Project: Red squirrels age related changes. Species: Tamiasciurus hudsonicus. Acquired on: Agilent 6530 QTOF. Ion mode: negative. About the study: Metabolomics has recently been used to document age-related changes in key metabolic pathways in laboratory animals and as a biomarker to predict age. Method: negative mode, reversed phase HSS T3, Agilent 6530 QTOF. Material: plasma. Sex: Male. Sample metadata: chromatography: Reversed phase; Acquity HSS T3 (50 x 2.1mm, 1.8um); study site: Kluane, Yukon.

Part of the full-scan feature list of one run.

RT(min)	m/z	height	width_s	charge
22.26	285.208	2.9e3	2	-
22.26	650.363	2.8e3	3	1
22.26	174.955	2.7e3	5	-
22.26	750.418	1.9e3	7	1
22.26	681.385	1.9e3	4	-
22.26	668.379	1.9e3	3	-
22.26	682.389	1.8e3	3	-
22.26	128.950	1.7e3	6	-
22.26	503.311	1.7e3	3	-
22.26	690.380	1.6e3	4	-
22.26	593.282	1.5e3	8	-
22.26	810.444	1.5e3	4	1
22.26	463.308	1.5e3	5	-
22.27	594.341	8.7e3	2	-
22.27	433.296	7.5e3	6	1
22.27	595.359	3.5e3	3	-
22.27	684.367	2.3e3	4	-
22.27	722.395	2.0e3	3	-
22.27	512.335	2.0e3	3	-
22.27	738.418	2.0e3	4	-
22.27	465.316	1.5e3	7	-
22.28	339.255	7.5e3	3	-
22.28	858.585	7.4e3	2	1
22.28	577.375	6.7e3	3	-
22.28	502.294	4.8e3	5	-
22.28	676.313	4.5e3	2	1
22.28	598.290	4.2e3	3	-
22.28	670.290	2.1e3	4	-
22.29	409.276	6.7e3	3	1
22.29	612.263	5.3e3	7	-
22.29	614.346	2.8e3	3	1
22.29	792.574	2.4e3	3	1
22.29	461.327	2.2e3	5	-
22.29	664.382	1.9e3	8	1
22.29	411.304	1.6e3	7	-
22.29	626.278	7.1e3	6	1
22.31	343.084	3.5e3	5	1
22.32	271.228	8.4e3	3	1
22.32	397.263	2.1e3	4	-
22.33	770.534	9.0e3	3	1
22.33	299.252	2.4e3	7	-
22.34	343.189	8.9e3	3	-
22.34	295.228	5.2e3	4	1
22.34	607.475	3.8e3	3	-
22.34	404.129	3.7e3	4	1
22.34	621.489	3.5e3	3	1
22.34	299.203	3.3e3	2	-
22.34	653.336	3.0e3	2	-
22.34	423.132	2.9e3	3	-
22.34	680.378	2.0e3	6	-
22.34	613.269	1.8e3	7	-
22.34	520.266	1.8e3	3	-
22.34	421.295	1.6e3	5	-
22.34	609.327	5.4e3	4	-
22.34	973.626	3.8e3	3	1
22.34	327.256	3.1e3	4	-
22.34	656.373	2.1e3	5	1
22.34	820.549	1.8e3	4	-
22.34	466.299	1.7e3	5	-
22.34	375.127	1.5e3	3	-
22.34	512.335	1.5e3	4	-
22.35	997.626	2.9e3	3	1
22.35	359.226	2.5e3	4	-
22.36	423.312	6.8e3	5	-
22.36	676.307	4.4e3	3	1
22.36	399.311	2.7e3	5	-
22.37	660.365	8.2e3	4	1
22.37	658.338	6.5e3	3	1
22.37	319.187	3.3e3	3	-
22.37	365.268	3.2e3	5	1
22.37	389.269	2.2e3	5	1
22.37	866.520	2.1e3	4	1
22.37	380.130	1.8e3	3	-
22.37	342.269	1.4e3	4	-
22.38	720.410	6.3e3	4	1
22.38	460.284	4.4e3	4	-
22.38	738.393	3.3e3	3	-
22.38	409.302	2.4e3	3	-
22.38	129.936	2.4e3	10	-
22.38	888.541	2.0e3	9	1
22.38	748.427	1.7e3	4	-
22.38	740.428	1.6e3	4	-
22.39	614.347	9.2e3	3	1
22.39	367.245	6.1e3	4	-
22.39	762.422	5.4e3	3	1
22.39	578.345	3.4e3	4	-
22.39	764.435	2.9e3	4	-
22.39	325.274	2.9e3	5	-
22.39	323.258	2.8e3	3	-
22.39	447.310	2.8e3	10	1
22.39	369.244	2.5e3	4	-
22.39	620.359	2.4e3	3	-
22.39	163.897	2.2e3	4	-
22.39	718.394	2.2e3	4	-
22.39	174.954	2.1e3	5	-
22.39	389.163	2.0e3	5	-
22.39	248.962	2.0e3	6	-
22.39	712.401	1.9e3	5	-
22.39	692.385	1.7e3	7	-
22.39	353.206	1.7e3	4	-
